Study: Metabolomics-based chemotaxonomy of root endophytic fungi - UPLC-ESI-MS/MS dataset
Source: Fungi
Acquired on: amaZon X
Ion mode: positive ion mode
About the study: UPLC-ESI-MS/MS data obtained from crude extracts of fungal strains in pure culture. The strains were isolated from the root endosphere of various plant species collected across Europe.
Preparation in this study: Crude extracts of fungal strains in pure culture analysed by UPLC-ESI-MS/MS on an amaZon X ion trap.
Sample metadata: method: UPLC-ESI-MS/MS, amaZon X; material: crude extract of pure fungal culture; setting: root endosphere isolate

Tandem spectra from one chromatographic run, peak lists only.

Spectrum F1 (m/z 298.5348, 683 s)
strong (>30%): 196.9283 219.0531 240.9905 242.8972 268.1472 270.2092 277.9941 279.0557 279.2416
medium (5-30%): 125.0819 205.0805 210.9582 262.1453 263.2398 278.1875

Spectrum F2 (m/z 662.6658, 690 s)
strong (>30%): 336.1422 449.2111 549.2350
medium (5-30%): 218.0706 337.1225 354.0950 450.2281 550.2471

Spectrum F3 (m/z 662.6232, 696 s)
strong (>30%): 336.1227 549.2283
medium (5-30%): 218.0903 337.0570 354.1291 449.2374 450.2222 550.2557 551.3075
weak (<5%): 338.1152

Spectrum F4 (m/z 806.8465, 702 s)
strong (>30%): 384.1508 545.2119 645.2505 646.2121
medium (5-30%): 266.1223 385.1474 546.2122 647.2240
weak (<5%): 284.1132 386.0987 402.1311

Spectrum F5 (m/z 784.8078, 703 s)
strong (>30%): 244.0910 262.0995 523.1754
medium (5-30%): 234.0314 245.0536 263.0840 280.0648 362.1085 441.1735 494.9925 524.2408 541.0739 542.1782 623.1912 756.3484
weak (<5%): 624.1624

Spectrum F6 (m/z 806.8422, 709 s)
strong (>30%): 384.1500 545.2100 645.2780 646.2318
medium (5-30%): 266.0638 385.1360 402.1714 546.1481 647.2452
weak (<5%): 267.1318 284.0628

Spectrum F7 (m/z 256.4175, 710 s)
strong (>30%): 102.0933 116.1115 130.0803
medium (5-30%): 100.1073 111.1292 114.1333 123.1146 135.1101 144.1289 158.1310 172.0841 186.2019 200.1492 214.2168
weak (<5%): 128.0201 189.8658 220.2078 239.0530

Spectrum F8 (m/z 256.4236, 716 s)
strong (>30%): 102.1200 116.1311
medium (5-30%): 100.0795 107.0290 110.9919 121.0964 130.1670 138.1674 144.1223 158.1425 186.1613 199.1369 200.1762 215.2406 219.1321 237.1971 238.1480
weak (<5%): 143.9005 157.1153 163.1772 172.1814

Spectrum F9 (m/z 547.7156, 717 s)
strong (>30%): 267.0598
medium (5-30%): 181.0228 211.0810 223.0901 225.1249 268.0516 269.0589 303.2255 335.1239 473.2278 489.2523
weak (<5%): 193.0446 334.1724 461.2764 462.3356 487.2508 512.2559 529.3267 531.2056

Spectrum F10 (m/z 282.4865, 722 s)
strong (>30%): 247.2108 265.2193
medium (5-30%): 107.1039 109.1403 111.1058 121.1136 135.1281 137.1374 149.1063 151.1008 156.1610 163.1136 165.1389 167.2086 177.1482 191.1394 226.1372 248.1317 266.2261
weak (<5%): 125.0845 136.1218 139.0034 149.9892 153.0771 170.1289 181.1281 192.1596 264.3157 265.9294

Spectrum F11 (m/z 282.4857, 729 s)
strong (>30%): 247.2028 265.2363
medium (5-30%): 109.1380 111.1396 121.1260 135.1283 137.1322 149.1556 151.1472 163.1584 165.1561 177.1722 191.1565 212.2108 248.2243 266.1808
weak (<5%): 107.1147 123.1351 125.0898 136.1054 142.0770 156.1259 167.1227 170.1355 181.1168 198.1824

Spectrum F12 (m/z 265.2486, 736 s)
strong (>30%): 245.2000 247.1825
medium (5-30%): 109.0859 123.1101 133.0738 135.1078 136.0369 137.1224 147.0784 149.1610 150.9742 161.0471 163.0293 165.1669 175.1292 177.1631 189.0307 191.1010 203.0975 217.1029 246.1975
weak (<5%): 107.0145 164.0841

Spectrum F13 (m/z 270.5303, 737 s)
strong (>30%): 102.1001 116.0748
medium (5-30%): 100.0597 107.0951 111.0019 123.1280 130.0639 139.1234 144.0738 158.1316 163.1551 172.0917 186.1139 200.1244 209.1158 214.1182 214.2438 215.1343 228.0893 242.1470 251.1325 252.1512
weak (<5%): 109.0166 114.1172 121.0661 133.1711 135.1159 144.9279 149.1726 177.1343 196.0844

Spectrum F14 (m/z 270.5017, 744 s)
strong (>30%): 102.1377 116.0852
medium (5-30%): 100.1121 107.1379 111.1132 130.1127 135.1529 149.0800 158.1436 172.1646 181.1090 186.1790 200.1741 214.1377
weak (<5%): 109.1401 139.0504 226.1156 242.1424 251.1812

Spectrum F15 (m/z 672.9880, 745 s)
strong (>30%): 393.2138
medium (5-30%): 307.1778 319.1369 335.1617 337.1208 349.1797 391.1591 394.2281 585.3836 586.3840 587.3937 613.3354 615.2883 653.3265
weak (<5%): 305.1246 392.1625 517.3707

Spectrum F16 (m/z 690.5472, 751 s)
strong (>30%): 336.1649 350.1566 563.2755 577.2582
medium (5-30%): 218.0696 232.1088 337.1717 351.1709 368.2138 463.2236 464.2124 477.2606 564.2699 578.2695
weak (<5%): 354.1771 478.2522

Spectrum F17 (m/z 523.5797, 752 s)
strong (>30%): 267.0560
medium (5-30%): 181.0560 182.0160 223.0607 265.0843 268.0478 277.2112 313.1465 437.2756 449.2091 461.2952 467.2451 489.2424 505.3495 506.1284
weak (<5%): 169.0376 170.8969 192.9916 211.0725 225.1393 230.9281 253.2564 281.3031 333.1155 367.1985 377.2539 409.3970 421.4280 438.3342 446.0856 447.2094 450.3271 462.2091 476.3656 487.1157 506.3374

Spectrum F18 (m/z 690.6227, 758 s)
strong (>30%): 336.1515 350.1377 563.2433 577.3069
medium (5-30%): 218.1349 232.1081 250.0913 337.1747 351.1638 368.2062 407.1226 408.1724 463.2019 464.2231 477.2735 549.4289 550.3973 564.2450 578.2723 579.2328 646.4435 671.2970 688.3121
weak (<5%): 236.0772 352.0246 355.1514 369.0893 391.1932 478.2958 517.2925 576.3367 647.3448 673.1237

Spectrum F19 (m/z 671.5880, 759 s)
strong (>30%): 391.1865
medium (5-30%): 305.1083 306.1611 317.1090 335.1646 347.1386 392.1852
weak (<5%): 393.1988 585.2637

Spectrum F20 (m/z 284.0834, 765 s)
strong (>30%): 102.1334 247.2081 265.2207
medium (5-30%): 111.0849 114.0762 125.1486 130.1267 135.1264 144.1372 149.1666 152.9982 158.1372 163.1971 172.0580 177.0852 186.1988 191.2193 198.1557 212.2189 214.1404 228.1866 242.2229 248.1417 266.2315
weak (<5%): 109.1491 121.1279 129.1514 137.1554 151.0677 181.1253 200.2296 226.0867 240.2931 267.2870

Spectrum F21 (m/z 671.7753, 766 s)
strong (>30%): 391.1691 393.1576
medium (5-30%): 235.0388 283.2833 305.1368 317.1389 335.1601 349.1600 392.1703 653.3281
weak (<5%): 307.1490 336.1338 347.1154 389.1468 585.3597 613.2774

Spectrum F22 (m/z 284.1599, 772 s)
strong (>30%): 247.2063 265.2050
medium (5-30%): 102.1176 121.1099 125.0940 135.0973 137.0470 142.1315 149.1109 151.0925 156.0619 163.1255 172.1386 177.1635 191.1297 198.1081 200.1557 212.2146 248.1818 266.1475
weak (<5%): 109.1203 111.1369 115.9711 139.1099 153.0450 209.1272 228.2352 240.1428 242.2078 264.1978

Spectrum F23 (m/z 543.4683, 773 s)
strong (>30%): 267.2247 295.1521 313.1796 489.1902 507.1942 525.1505
medium (5-30%): 155.0719 171.0657 177.0680 188.1341 197.0982 201.1468 202.1217 206.1854 211.1274 212.0871 213.0468 223.1457 225.1157 227.1090 239.1394 253.0786 257.1884 268.1279 277.1608 278.1271 286.9854 296.1260 314.1516 490.1794 506.7973 508.2473 526.1549
weak (<5%): 170.0531 331.1426 423.2998

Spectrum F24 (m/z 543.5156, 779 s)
strong (>30%): 267.1469 295.1276 313.1546 318.1809 489.2276 507.2401 525.2190
medium (5-30%): 173.0877 177.0659 187.0746 199.1264 211.1794 221.0319 225.0943 227.1799 228.1858 229.1405 239.0991 243.1198 253.1150 263.1646 277.1190 285.1192 296.1640 314.1635 331.1054 335.1398 421.1987 474.0151 485.2118 508.2059 509.1519 524.2191 524.4130 526.1686 527.2600

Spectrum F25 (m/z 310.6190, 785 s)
strong (>30%): 275.2501 293.2252
medium (5-30%): 109.1191 111.1469 121.1462 123.1510 135.1379 149.1201 163.1721 177.1577 179.1961 191.1872 205.1590 219.2169 276.2236 294.2257
weak (<5%): 114.1518 125.1302 137.1792 139.0776 167.1590 170.1189 193.1352 212.1648 226.2191 240.1888

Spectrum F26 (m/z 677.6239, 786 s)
strong (>30%): 353.1652 397.1877
medium (5-30%): 311.1308 312.1588 341.1511 393.2223 398.2046 505.4244 517.3226 537.4335 556.3356 563.3450 590.3887 591.3914 619.4446 659.3362 675.5131
weak (<5%): 220.0872 323.0706 325.2089 337.1971 339.1913 379.1855 421.3647 463.2794 535.7122 577.3832 618.3354 631.2982 633.2917 658.3925 660.3623

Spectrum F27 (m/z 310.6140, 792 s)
strong (>30%): 275.2478 293.2197
medium (5-30%): 109.0872 111.1181 121.0667 135.1298 137.1614 149.1079 163.1140 177.1463 179.1210 191.1748 205.1748 219.2560 276.2469 294.1640
weak (<5%): 114.1071 122.9980 125.1611 142.1238 156.1424 165.2019 170.1822 171.0861 184.1132 195.1417 198.1827 226.1089 237.1782 292.2603

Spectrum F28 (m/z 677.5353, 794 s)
strong (>30%): 397.1908 505.3272 537.4717 659.4562 675.4370
medium (5-30%): 311.1369 318.1996 323.2192 335.2053 341.1447 350.1855 353.2193 365.1670 377.2067 380.2169 381.1530 393.2121 394.3165 398.1566 419.1750 449.2120 463.2407 503.2892 517.3262 519.2096 533.3115 535.4379 536.4791 549.2807 563.1440 577.3067 589.3270 617.4062 641.3582 657.4106 660.3390

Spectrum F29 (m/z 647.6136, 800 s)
strong (>30%): 391.1323
medium (5-30%): 235.1023 305.1205 306.1443 317.2197 318.2312 319.1310 335.1873 347.0903 348.2258 392.1449 393.1794
weak (<5%): 293.1220 337.1088 350.2195 489.2528 493.2205 549.4387 561.3516 589.3584 611.3793 613.3878 628.2686 629.1220 629.3278 631.4709

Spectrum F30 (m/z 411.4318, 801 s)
strong (>30%): 173.0935 191.1334 267.1217 269.1503 285.1303 287.1722 353.2479 393.2749 394.3089
medium (5-30%): 121.0647 145.1253 161.0212 171.1424 187.1600 205.0526 215.1003 227.0522 229.1033 239.1569 241.1795 243.1432 245.0854 251.1355 259.1462 270.1223 281.1359 283.1626 286.2267 295.2312 309.1803 311.2228 323.2260 341.1838 354.2480 375.2504 391.2145

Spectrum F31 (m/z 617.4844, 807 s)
strong (>30%): 318.2230 334.2215 336.2094 615.4753
medium (5-30%): 208.1154 234.7523 235.0533 309.3180 319.2269 320.2147 321.0269 335.1656 337.1980 361.1758 384.0532 393.1209 406.2406 407.3560 475.3813 499.2980 561.2625 569.1570 570.2138 570.5047 573.4540 581.5111 592.1470 597.2667 597.5475 598.3953 599.4136 600.4437 601.2671 604.8345 609.1171
weak (<5%): 359.0789

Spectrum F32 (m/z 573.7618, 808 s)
strong (>30%): 173.1184 235.1152 293.1470 295.1769 311.0350 345.8973 349.2059 393.1622 394.3153 414.9604 433.2120 455.3727 485.3441 489.7406 495.2416 513.2733 530.3405 535.2446 536.4286 540.4394 541.9912 553.3037 554.3950 555.4697 556.2667 556.5266 557.5076 558.3621 560.7406 568.2744 569.3816 571.4073
medium (5-30%): 236.0854 271.0433 536.0167 562.7882

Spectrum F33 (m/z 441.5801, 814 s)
strong (>30%): 133.0526 161.0625 175.2196 187.1327 189.0917 199.1544 201.0587 215.0204 233.1667 235.0898 285.1725 287.1497 327.2874 423.3453 424.3625 425.3628
medium (5-30%): 135.0509 136.0756 149.1465 159.0340 177.0690 217.0089 234.0899 236.1139 243.2601 247.1451 248.0844 271.1476 288.1222 298.2363 299.2519 322.2980 336.2985 340.2701 405.3029 407.3227

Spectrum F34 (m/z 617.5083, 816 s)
strong (>30%): 318.2349 320.2486 334.2145 335.1651 336.2327 597.4227 615.5031
medium (5-30%): 221.1173 301.1626 317.1776 319.2695 321.1515 333.3964 337.1839 359.2668 361.2761 362.2433 363.1464 438.2383 442.7434 445.2426 459.3265 469.2895 487.4092 499.2417 543.3893 545.3775 555.3727 572.4185 598.1959 598.4480 599.3309 600.3797 601.2739 612.3483 613.4355

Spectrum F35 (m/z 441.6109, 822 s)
strong (>30%): 345.2332 381.4339 422.3206 423.2893 424.3342
medium (5-30%): 133.1017 135.0342 142.1155 147.0404 187.1064 189.1383 201.1094 205.0772 207.0964 215.1047 217.1852 219.0997 235.1337 245.0967 261.0718 285.2012 296.2346 315.1446 327.3040 331.1108 353.1046 355.0541 365.2620 366.2318 371.2269 382.2721 394.3583 404.3312 423.4496 425.3100 426.2389

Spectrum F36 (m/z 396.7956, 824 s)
strong (>30%): 269.1928 311.1754 377.2669
medium (5-30%): 197.1136 201.1151 213.0818 215.1231 227.1051 229.0629 241.2189 243.1289 251.1419 253.1225 255.1647 261.2221 271.2275 283.1170 293.2190 294.1725 297.2733 307.2571 312.2480 313.2544 323.1376 325.1372 378.2389 379.3763
weak (<5%): 133.0812 159.1641 187.0584 252.1425 270.0518 284.2184 325.3222 335.1550 351.0629

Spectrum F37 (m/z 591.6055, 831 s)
strong (>30%): 253.0852 505.3372 533.3732 534.2864 573.3869 574.3613
medium (5-30%): 183.0702 197.0173 209.1377 269.0530 275.9293 311.2614 312.2158 318.1447 375.2633 401.2094 421.1126 433.2503 437.1016 440.1631 479.4773 480.2632 485.1155 493.0872 502.1477 515.2406 518.5217 519.2761 523.3020 535.3188 541.5845 550.5901 560.1938 572.4445 572.8157 575.2694

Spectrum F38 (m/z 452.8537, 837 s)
strong (>30%): 312.3453
medium (5-30%): 172.1272 310.3530 313.3313
weak (<5%): 184.1913

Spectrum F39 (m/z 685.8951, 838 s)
strong (>30%): 296.0844 313.1219 343.1469 368.4283 375.2414 383.2093 403.1945 405.3911 413.2095 417.2717 421.3030 431.2719 433.0862 487.8366 497.2406 513.2891 514.3959 523.2100 545.2410 569.5844 575.2419 586.4592 587.3960 599.2096 611.3039 617.3353 617.5556 622.1157 641.3966 649.3995 652.5218 657.3344 666.3870 666.8340 668.4764 669.5338

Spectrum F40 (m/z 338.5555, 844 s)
strong (>30%): 303.2709 321.2697
medium (5-30%): 135.0961 149.1350 163.1133 167.1557 177.1572 191.1461 205.1524 304.2427 322.2537
weak (<5%): 121.0779 123.1209 125.1315 137.1321 139.0509 165.1798 170.1827 181.1322 197.0832 207.2243 212.0936 219.1812 226.1382 240.1441 247.1764 268.2103
